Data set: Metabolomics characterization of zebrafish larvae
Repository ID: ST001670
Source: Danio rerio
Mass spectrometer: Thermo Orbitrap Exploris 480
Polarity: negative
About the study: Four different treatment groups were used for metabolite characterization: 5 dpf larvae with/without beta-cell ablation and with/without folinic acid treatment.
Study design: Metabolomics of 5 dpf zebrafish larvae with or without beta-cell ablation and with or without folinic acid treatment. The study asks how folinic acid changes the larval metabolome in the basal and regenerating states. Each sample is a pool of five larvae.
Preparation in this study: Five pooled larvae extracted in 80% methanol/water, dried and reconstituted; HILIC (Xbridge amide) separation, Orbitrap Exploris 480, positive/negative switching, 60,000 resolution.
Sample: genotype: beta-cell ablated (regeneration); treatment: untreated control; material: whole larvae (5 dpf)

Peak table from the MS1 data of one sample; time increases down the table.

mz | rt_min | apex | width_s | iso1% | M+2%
89.024 | 8.85 | 1.8e5 | 14 | - | -
78.959 | 8.85 | 9.5e4 | 5 | - | -
106.041 | 8.85 | 8.3e4 | 3 | - | -
117.019 | 8.85 | 6.0e4 | 8 | - | -
127.001 | 8.87 | 3.0e5 | 14 | - | -
119.035 | 8.87 | 2.9e5 | 9 | - | -
98.025 | 8.87 | 2.1e5 | 8 | - | -
116.929 | 8.87 | 1.6e5 | 11 | - | -
87.009 | 8.87 | 7.5e4 | 16 | - | -
272.883 | 8.88 | 6.8e4 | 15 | - | -
236.953 | 8.88 | 6.6e4 | 15 | - | -
120.032 | 8.90 | 1.8e5 | 7 | - | -
93.021 | 8.90 | 9.4e4 | 9 | - | -
194.906 | 8.93 | 3.8e5 | 20 | - | -
96.970 | 8.96 | 5.2e5 | 6 | - | -
124.002 | 9.00 | 1.5e5 | 7 | - | -
112.986 | 9.00 | 1.5e5 | 2 | - | -
216.135 | 9.00 | 9.8e4 | 4 | - | -
142.975 | 9.01 | 4.9e5 | 2 | - | -
85.004 | 9.01 | 3.5e5 | 10 | - | -
244.142 | 9.01 | 7.2e4 | 7 | - | -
202.091 | 9.03 | 7.0e4 | 38 | - | -
294.903 | 9.06 | 8.8e4 | 5 | - | -
187.001 | 9.06 | 7.7e4 | 6 | - | -
252.039 | 9.06 | 7.4e4 | 4 | - | -
392.880 | 9.06 | 6.5e4 | 5 | - | -
390.901 | 9.06 | 6.1e4 | 13 | - | -
408.911 | 9.07 | 5.2e5 | 3 | - | -
336.971 | 9.07 | 4.5e5 | 3 | - | -
310.934 | 9.07 | 3.9e5 | 3 | 11 | 23
434.948 | 9.07 | 3.2e5 | 3 | - | -
201.017 | 9.07 | 3.1e5 | 4 | 8 | -
194.947 | 9.07 | 2.3e5 | 4 | - | -
506.888 | 9.07 | 2.3e5 | 3 | - | -
238.994 | 9.07 | 1.9e5 | 4 | - | -
394.896 | 9.07 | 1.8e5 | 3 | - | -
686.811 | 9.07 | 1.7e5 | 3 | - | -
532.925 | 9.07 | 1.7e5 | 3 | - | -
410.909 | 9.07 | 1.6e5 | 3 | - | -
330.880 | 9.07 | 1.4e5 | 4 | - | -
588.834 | 9.07 | 1.3e5 | 3 | - | -
322.956 | 9.07 | 1.2e5 | 4 | - | -
420.932 | 9.07 | 1.2e5 | 3 | - | -
784.788 | 9.07 | 1.1e5 | 3 | - | -
630.902 | 9.07 | 9.9e4 | 3 | - | -
492.873 | 9.07 | 9.7e4 | 4 | - | -
296.919 | 9.07 | 9.6e4 | 4 | - | -
428.856 | 9.07 | 9.6e4 | 13 | - | -
158.970 | 9.07 | 9.4e4 | 3 | - | -
688.809 | 9.07 | 8.7e4 | 2 | - | -
292.924 | 9.07 | 8.6e4 | 4 | - | -
518.909 | 9.07 | 7.5e4 | 3 | - | -
212.957 | 9.07 | 7.1e4 | 4 | - | -
144.973 | 9.08 | 4.9e5 | 4 | - | -
119.035 | 9.08 | 2.9e5 | 5 | - | -
127.001 | 9.08 | 1.6e5 | 5 | - | -
114.980 | 9.08 | 9.4e4 | 4 | - | -
128.960 | 9.09 | 5.9e5 | 4 | - | -
75.009 | 9.09 | 1.4e5 | 6 | - | -
129.955 | 9.09 | 1.3e5 | 4 | - | -
83.025 | 9.09 | 1.2e5 | 3 | - | -
98.025 | 9.09 | 1.0e5 | 6 | - | -
93.009 | 9.09 | 9.5e4 | 4 | - | -
88.004 | 9.09 | 8.6e4 | 5 | - | -
95.025 | 9.09 | 7.5e4 | 3 | - | -
143.970 | 9.12 | 5.3e5 | 5 | - | -
156.982 | 9.12 | 4.8e5 | 4 | - | -
156.997 | 9.12 | 4.0e5 | 8 | - | -
156.999 | 9.12 | 4.0e5 | 11 | - | -
157.002 | 9.12 | 2.2e5 | 5 | - | -
156.941 | 9.12 | 7.1e4 | 8 | - | -
157.043 | 9.12 | 6.4e4 | 7 | - | -
324.914 | 9.13 | 4.6e5 | 12 | - | -
125.960 | 9.13 | 3.3e5 | 6 | - | -
520.868 | 9.13 | 2.9e5 | 10 | - | -
618.845 | 9.13 | 2.3e5 | 7 | - | -
93.021 | 9.13 | 1.4e5 | 43 | - | -
716.822 | 9.13 | 1.4e5 | 7 | - | -
424.889 | 9.13 | 1.4e5 | 7 | - | -
156.979 | 9.13 | 1.2e5 | 6 | - | -
604.829 | 9.13 | 7.9e4 | 7 | - | -
423.886 | 9.14 | 7.1e4 | 8 | - | -
629.861 | 9.16 | 3.9e5 | 4 | 16 | 34
434.948 | 9.16 | 3.4e5 | 5 | 13 | 24
552.896 | 9.16 | 3.2e5 | 4 | 14 | 8
506.888 | 9.16 | 3.0e5 | 3 | 11 | 30
828.814 | 9.16 | 2.7e5 | 5 | 37 | 58
650.875 | 9.16 | 2.5e5 | 4 | 23 | -
356.940 | 9.16 | 2.5e5 | 5 | 12 | -
686.811 | 9.16 | 2.5e5 | 3 | 19 | 41
532.925 | 9.16 | 1.9e5 | 5 | - | -
727.838 | 9.16 | 1.8e5 | 3 | 18 | 55
748.851 | 9.16 | 1.6e5 | 5 | - | -
825.817 | 9.16 | 1.5e5 | 5 | - | -
784.787 | 9.16 | 1.4e5 | 5 | 23 | 68
538.880 | 9.16 | 1.2e5 | 5 | - | -
588.834 | 9.16 | 1.2e5 | 9 | - | -
615.845 | 9.16 | 1.2e5 | 3 | - | -
394.896 | 9.16 | 1.1e5 | 5 | - | -
672.796 | 9.16 | 1.1e5 | 4 | - | -
71.876 | 9.16 | 1.1e5 | 5 | - | -
604.865 | 9.16 | 1.1e5 | 4 | - | -
440.902 | 9.16 | 1.1e5 | 7 | - | -
882.764 | 9.16 | 1.1e5 | 5 | - | -
827.813 | 9.16 | 1.0e5 | 5 | - | -
884.762 | 9.16 | 9.1e4 | 7 | - | -
636.858 | 9.16 | 9.0e4 | 5 | - | -
846.828 | 9.16 | 7.8e4 | 8 | - | -
606.863 | 9.16 | 7.5e4 | 4 | - | -
734.835 | 9.16 | 7.4e4 | 5 | - | -
770.773 | 9.16 | 7.0e4 | 5 | - | -
325.908 | 9.16 | 7.0e4 | 7 | - | -
814.798 | 9.16 | 6.9e4 | 5 | - | -
518.909 | 9.16 | 6.8e4 | 9 | - | -
421.889 | 9.16 | 6.4e4 | 10 | - | -
454.899 | 9.16 | 6.4e4 | 3 | - | -
713.822 | 9.16 | 6.2e4 | 4 | - | -
811.800 | 9.16 | 6.2e4 | 6 | - | -
323.912 | 9.16 | 6.0e4 | 12 | - | -
531.884 | 9.17 | 5.2e5 | 3 | 12 | 36
842.830 | 9.17 | 5.0e5 | 5 | 25 | 60
730.838 | 9.17 | 4.8e5 | 5 | 28 | 53
126.965 | 9.17 | 4.7e5 | 69 | - | -
408.911 | 9.17 | 4.6e5 | 5 | 9 | 29
422.891 | 9.17 | 4.2e5 | 11 | - | -
454.918 | 9.17 | 3.9e5 | 3 | 10 | -
237.953 | 9.17 | 3.2e5 | 5 | - | -
120.032 | 9.17 | 2.4e5 | 42 | - | -
321.914 | 9.17 | 2.4e5 | 5 | - | -
242.950 | 9.17 | 1.8e5 | 6 | - | -
419.891 | 9.17 | 1.7e5 | 5 | - | -
339.924 | 9.17 | 1.6e5 | 5 | - | -
122.960 | 9.17 | 1.4e5 | 9 | - | -
517.868 | 9.17 | 1.3e5 | 8 | - | -
452.902 | 9.17 | 1.2e5 | 5 | - | -
326.912 | 9.17 | 1.1e5 | 12 | - | -
620.843 | 9.17 | 1.0e5 | 5 | 37 | -
522.866 | 9.17 | 1.0e5 | 9 | - | -
226.937 | 9.17 | 9.1e4 | 15 | - | -
160.993 | 9.17 | 6.2e4 | 6 | - | -
408.875 | 9.19 | 9.1e4 | 4 | - | -
143.970 | 9.21 | 6.0e5 | 5 | - | -
630.902 | 9.21 | 8.1e4 | 9 | - | -
506.852 | 9.21 | 7.1e4 | 11 | - | -
85.004 | 9.22 | 5.3e5 | 2 | - | -
125.960 | 9.22 | 2.4e5 | 3 | - | -
101.024 | 9.22 | 1.2e5 | 3 | - | -
144.979 | 9.22 | 6.8e4 | 3 | - | -
87.009 | 9.22 | 6.4e4 | 9 | - | -
202.066 | 9.24 | 6.8e4 | 99 | - | -
93.009 | 9.25 | 2.1e5 | 3 | - | -
310.898 | 9.26 | 6.4e4 | 8 | - | -
119.035 | 9.27 | 3.2e5 | 2 | - | -
75.009 | 9.27 | 2.9e5 | 3 | - | -
98.025 | 9.27 | 1.8e5 | 3 | - | -
83.025 | 9.27 | 1.5e5 | 3 | - | -
89.024 | 9.27 | 1.3e5 | 4 | - | -
95.025 | 9.27 | 7.7e4 | 4 | - | -
111.020 | 9.27 | 6.1e4 | 8 | - | -
128.960 | 9.29 | 6.5e5 | 5 | - | -
155.002 | 9.29 | 5.0e5 | 3 | - | -
96.970 | 9.29 | 4.0e5 | 3 | - | -
125.960 | 9.29 | 3.2e5 | 4 | - | -
127.001 | 9.29 | 1.8e5 | 3 | - | -
124.002 | 9.29 | 1.3e5 | 3 | - | -
112.052 | 9.29 | 1.2e5 | 4 | - | -
122.960 | 9.29 | 1.1e5 | 5 | - | -
115.040 | 9.29 | 1.0e5 | 7 | - | -
88.004 | 9.29 | 1.0e5 | 7 | - | -
114.980 | 9.29 | 9.9e4 | 3 | - | -
158.970 | 9.29 | 8.8e4 | 3 | - | -
74.025 | 9.29 | 6.5e4 | 5 | - | -
85.004 | 9.30 | 4.7e5 | 3 | - | -
121.030 | 9.30 | 2.4e5 | 5 | - | -
101.024 | 9.30 | 9.9e4 | 4 | - | -
96.970 | 9.35 | 2.3e5 | 3 | - | -
154.062 | 9.37 | 2.5e5 | 6 | 8 | -
217.003 | 9.37 | 1.4e5 | 6 | - | -
142.020 | 9.37 | 7.6e4 | 3 | - | -
336.971 | 9.38 | 5.7e5 | 5 | 9 | 15
322.955 | 9.38 | 2.3e5 | 4 | 8 | 15
434.948 | 9.38 | 2.3e5 | 6 | 10 | -
420.932 | 9.38 | 1.4e5 | 4 | - | -
112.986 | 9.38 | 1.2e5 | 2 | - | -
221.031 | 9.38 | 6.6e4 | 6 | - | -
294.961 | 9.38 | 6.1e4 | 5 | - | -
392.937 | 9.38 | 6.0e4 | 5 | - | -
109.986 | 9.39 | 9.5e4 | 3 | - | -
516.951 | 9.39 | 6.8e4 | 4 | - | -
404.959 | 9.40 | 1.4e5 | 6 | - | -
85.004 | 9.41 | 5.5e5 | 7 | - | -
93.009 | 9.41 | 2.2e5 | 5 | - | -
224.978 | 9.41 | 1.5e5 | 12 | - | -
418.974 | 9.44 | 3.2e5 | 6 | - | -
486.962 | 9.44 | 1.2e5 | 9 | - | -
110.981 | 9.45 | 6.9e4 | 12 | - | -
202.091 | 9.45 | 6.6e4 | 6 | - | -
112.986 | 9.46 | 5.3e5 | 5 | 4 | -
109.986 | 9.46 | 4.6e5 | 5 | - | -
155.002 | 9.46 | 4.3e5 | 3 | - | -
127.997 | 9.46 | 4.1e5 | 5 | - | -
119.035 | 9.46 | 3.6e5 | 3 | - | -
121.030 | 9.46 | 3.0e5 | 8 | - | -
96.970 | 9.46 | 2.9e5 | 3 | - | -
112.052 | 9.46 | 1.7e5 | 3 | - | -
113.981 | 9.46 | 1.2e5 | 5 | - | -
99.006 | 9.47 | 2.8e5 | 3 | - | -
238.994 | 9.48 | 5.8e5 | 16 | 9 | -
206.005 | 9.48 | 2.4e5 | 8 | - | -
388.984 | 9.49 | 5.6e5 | 4 | 11 | 9
537.017 | 9.49 | 5.3e5 | 4 | 16 | -
567.006 | 9.49 | 5.1e5 | 3 | 19 | 8
306.981 | 9.49 | 4.9e5 | 8 | - | -
358.995 | 9.49 | 4.4e5 | 5 | - | -
276.992 | 9.49 | 4.3e5 | 9 | - | -
470.988 | 9.49 | 4.1e5 | 4 | 13 | -
633.035 | 9.49 | 4.1e5 | 4 | 16 | -
649.009 | 9.49 | 3.2e5 | 3 | - | -
263.013 | 9.49 | 3.1e5 | 5 | - | -
552.991 | 9.49 | 2.7e5 | 4 | 17 | -
619.020 | 9.49 | 2.4e5 | 4 | 20 | -
634.993 | 9.49 | 2.0e5 | 4 | - | -
288.008 | 9.49 | 1.8e5 | 5 | - | -
731.012 | 9.49 | 1.4e5 | 3 | - | -
374.969 | 9.49 | 1.4e5 | 9 | - | -
456.972 | 9.49 | 1.0e5 | 5 | - | -
370.011 | 9.49 | 9.9e4 | 5 | - | -
664.983 | 9.49 | 9.4e4 | 4 | - | -
292.966 | 9.49 | 9.0e4 | 14 | - | -
260.976 | 9.49 | 8.9e4 | 4 | - | -
509.021 | 9.49 | 8.2e4 | 3 | - | -
210.000 | 9.49 | 8.1e4 | 7 | - | -
385.985 | 9.49 | 7.2e4 | 4 | - | -
672.971 | 9.49 | 6.9e4 | 5 | - | -
650.967 | 9.49 | 6.3e4 | 8 | - | -
345.016 | 9.50 | 4.2e5 | 4 | 8 | -
181.009 | 9.50 | 3.6e5 | 5 | - | -
440.998 | 9.50 | 2.2e5 | 4 | 12 | 66
427.019 | 9.50 | 2.2e5 | 4 | - | -
360.989 | 9.50 | 1.8e5 | 4 | - | -
500.977 | 9.50 | 1.8e5 | 5 | - | -
331.000 | 9.50 | 1.7e5 | 3 | - | -
715.039 | 9.50 | 1.6e5 | 5 | 18 | -
523.001 | 9.50 | 1.3e5 | 4 | - | -
582.980 | 9.50 | 1.2e5 | 4 | - | -
574.994 | 9.50 | 1.2e5 | 5 | - | -
716.997 | 9.50 | 1.2e5 | 4 | - | -
282.958 | 9.50 | 1.2e5 | 4 | - | -
701.023 | 9.50 | 1.1e5 | 4 | - | -
410.987 | 9.50 | 1.1e5 | 5 | - | -
278.987 | 9.50 | 1.1e5 | 8 | - | -
267.046 | 9.50 | 9.9e4 | 4 | - | -
364.960 | 9.50 | 9.6e4 | 4 | - | -
413.003 | 9.50 | 9.3e4 | 4 | - | -
590.967 | 9.50 | 9.0e4 | 6 | - | -
349.049 | 9.50 | 8.8e4 | 3 | - | -
492.990 | 9.50 | 8.6e4 | 5 | - | -
605.004 | 9.50 | 7.7e4 | 4 | - | -
538.975 | 9.50 | 7.6e4 | 8 | - | -
248.997 | 9.50 | 7.2e4 | 9 | - | -
508.964 | 9.50 | 7.1e4 | 4 | - | -
236.065 | 9.50 | 7.0e4 | 6 | - | -
431.053 | 9.50 | 6.9e4 | 5 | - | -
344.979 | 9.50 | 6.8e4 | 8 | - | -
568.964 | 9.50 | 6.7e4 | 7 | - | -
495.006 | 9.50 | 6.5e4 | 5 | - | -
298.932 | 9.50 | 6.0e4 | 8 | - | -
656.996 | 9.50 | 6.0e4 | 5 | - | -
109.986 | 9.52 | 5.6e5 | 3 | - | -
85.004 | 9.52 | 5.4e5 | 3 | - | -
106.986 | 9.52 | 1.9e5 | 8 | - | -
202.091 | 9.52 | 6.8e4 | 6 | - | -
93.009 | 9.53 | 1.9e5 | 3 | - | -
265.075 | 9.53 | 1.4e5 | 4 | - | -
113.981 | 9.53 | 1.1e5 | 3 | - | -
283.029 | 9.53 | 6.4e4 | 8 | - | -
129.056 | 9.54 | 6.3e4 | 10 | - | -
126.965 | 9.55 | 4.4e5 | 18 | - | -
185.043 | 9.56 | 5.2e5 | 10 | - | -
112.986 | 9.60 | 4.5e5 | 4 | 3 | -
142.975 | 9.60 | 3.9e5 | 8 | - | -
96.970 | 9.60 | 3.3e5 | 4 | - | -
109.986 | 9.60 | 3.2e5 | 5 | - | -
99.006 | 9.60 | 3.1e5 | 3 | - | -
171.027 | 9.60 | 2.4e5 | 4 | - | -
178.973 | 9.60 | 2.2e5 | 5 | - | -
221.031 | 9.60 | 2.0e5 | 4 | - | -
179.038 | 9.60 | 1.8e5 | 3 | - | -
194.989 | 9.60 | 1.4e5 | 13 | - | -
166.994 | 9.60 | 7.1e4 | 3 | - | -
299.006 | 9.60 | 6.6e4 | 8 | - | -
346.974 | 9.60 | 6.1e4 | 8 | - | -
126.965 | 9.69 | 3.7e5 | 5 | - | -
120.032 | 9.69 | 2.0e5 | 8 | - | -
85.004 | 9.71 | 4.3e5 | 9 | - | -
96.970 | 9.71 | 3.4e5 | 7 | - | -
119.035 | 9.71 | 2.1e5 | 5 | - | -
75.009 | 9.71 | 1.3e5 | 4 | - | -
98.025 | 9.74 | 1.3e5 | 6 | - | -
124.002 | 9.79 | 2.4e5 | 4 | - | -
116.929 | 9.79 | 8.3e4 | 3 | - | -
120.032 | 9.80 | 1.6e5 | 6 | - | -
94.981 | 9.83 | 6.4e4 | 11 | - | -
98.025 | 9.86 | 1.0e5 | 8 | - | -
93.021 | 9.88 | 8.2e4 | 8 | - | -
126.965 | 9.90 | 3.6e5 | 7 | - | -
121.030 | 9.91 | 1.7e5 | 3 | - | -
94.981 | 9.91 | 8.6e4 | 5 | - | -
116.929 | 9.92 | 1.5e5 | 6 | - | -
85.004 | 9.94 | 4.1e5 | 6 | - | -
121.030 | 9.94 | 2.5e5 | 3 | - | -
112.986 | 9.94 | 1.7e5 | 3 | - | -
121.030 | 9.98 | 1.4e5 | 5 | - | -
96.970 | 10.02 | 6.2e5 | 10 | - | -
119.035 | 10.02 | 3.9e5 | 10 | - | -
124.002 | 10.02 | 2.9e5 | 14 | 2 | -
116.929 | 10.02 | 2.8e5 | 5 | - | -
112.986 | 10.02 | 2.7e5 | 3 | - | -
75.009 | 10.02 | 2.5e5 | 8 | - | -
120.032 | 10.02 | 2.1e5 | 10 | - | -
98.025 | 10.02 | 2.1e5 | 2 | - | -
83.025 | 10.02 | 2.0e5 | 3 | - | -
133.014 | 10.02 | 1.7e5 | 5 | - | -
88.004 | 10.02 | 1.2e5 | 14 | - | -
94.981 | 10.02 | 1.1e5 | 6 | - | -
117.019 | 10.02 | 8.8e4 | 3 | - | -
93.021 | 10.02 | 8.4e4 | 6 | - | -
202.091 | 10.02 | 7.8e4 | 59 | - | -
119.017 | 10.02 | 7.1e4 | 3 | - | -
156.001 | 10.02 | 6.6e4 | 4 | - | -
202.089 | 10.02 | 6.6e4 | 60 | - | -
99.006 | 10.02 | 6.5e4 | 10 | - | -
126.965 | 10.06 | 3.9e5 | 8 | - | -
85.004 | 10.08 | 4.6e5 | 8 | - | -
83.025 | 10.10 | 2.3e5 | 3 | - | -
119.035 | 10.12 | 1.9e5 | 3 | - | -
93.009 | 10.12 | 1.1e5 | 10 | - | -
94.981 | 10.14 | 8.0e4 | 9 | - | -
126.965 | 10.19 | 3.7e5 | 22 | - | -
120.032 | 10.19 | 2.3e5 | 15 | - | -
93.021 | 10.19 | 1.4e5 | 9 | - | -
124.002 | 10.20 | 1.9e5 | 4 | - | -
98.025 | 10.20 | 9.9e4 | 9 | - | -
85.004 | 10.21 | 4.2e5 | 9 | - | -
119.035 | 10.21 | 2.5e5 | 5 | - | -
112.986 | 10.23 | 1.6e5 | 5 | - | -
83.025 | 10.27 | 4.0e5 | 4 | - | -
75.009 | 10.27 | 1.9e5 | 11 | - | -
98.025 | 10.27 | 1.5e5 | 4 | - | -
89.024 | 10.27 | 1.3e5 | 19 | - | -
106.041 | 10.27 | 1.2e5 | 4 | - | -
93.021 | 10.27 | 1.2e5 | 17 | - | -
95.025 | 10.27 | 1.1e5 | 8 | - | -
88.004 | 10.27 | 1.1e5 | 43 | - | -
109.041 | 10.27 | 9.5e4 | 3 | - | -
102.020 | 10.27 | 8.8e4 | 26 | - | -
84.009 | 10.27 | 6.3e4 | 4 | - | -
92.025 | 10.27 | 6.1e4 | 5 | - | -
114.020 | 10.27 | 5.9e4 | 26 | - | -
96.970 | 10.28 | 4.3e5 | 15 | - | -
119.035 | 10.28 | 2.7e5 | 5 | - | -
94.981 | 10.28 | 9.6e4 | 11 | - | -
87.009 | 10.28 | 6.7e4 | 22 | - | -
75.009 | 10.41 | 2.5e5 | 5 | - | -
98.025 | 10.41 | 1.8e5 | 6 | - | -
85.004 | 10.42 | 4.9e5 | 14 | 3 | -
120.032 | 10.43 | 1.9e5 | 11 | 8 | -
83.025 | 10.46 | 2.0e5 | 7 | - | -
85.004 | 10.52 | 4.4e5 | 6 | - | -
112.986 | 10.56 | 4.0e5 | 5 | - | -
94.981 | 10.56 | 2.5e5 | 7 | - | -
116.929 | 10.57 | 5.0e5 | 12 | - | -
174.947 | 10.57 | 1.5e5 | 45 | - | -
74.025 | 10.57 | 8.5e4 | 90 | - | -
131.083 | 10.58 | 3.6e5 | 18 | 8 | -
94.981 | 10.58 | 2.7e5 | 4 | - | -
119.017 | 10.58 | 1.3e5 | 33 | - | -
112.986 | 10.60 | 3.7e5 | 4 | - | -
243.075 | 10.60 | 1.3e5 | 9 | - | -
158.989 | 10.60 | 7.9e4 | 19 | - | -
313.186 | 10.60 | 6.1e4 | 11 | - | -
235.116 | 10.61 | 9.2e4 | 11 | - | -
505.988 | 10.61 | 7.6e4 | 47 | - | -
227.101 | 10.62 | 2.7e5 | 12 | 9 | -
179.056 | 10.62 | 1.5e5 | 36 | - | -
213.086 | 10.62 | 1.1e5 | 14 | - | -
319.064 | 10.62 | 1.0e5 | 14 | - | -
182.032 | 10.62 | 6.6e4 | 47 | - | -
641.091 | 10.63 | 2.5e5 | 175 | - | -
152.109 | 10.63 | 2.5e5 | 11 | - | -
243.062 | 10.63 | 1.4e5 | 29 | - | -
241.086 | 10.63 | 1.0e5 | 10 | - | -
165.040 | 10.63 | 6.6e4 | 34 | - | -
179.038 | 10.64 | 3.1e5 | 63 | 6 | -
142.975 | 10.64 | 1.8e5 | 33 | - | -
265.075 | 10.67 | 2.1e5 | 48 | - | -
196.994 | 10.68 | 3.8e5 | 48 | - | -
642.092 | 10.68 | 1.1e5 | 153 | - | -
157.123 | 10.68 | 9.1e4 | 139 | - | -
78.959 | 10.68 | 7.4e4 | 40 | - | -
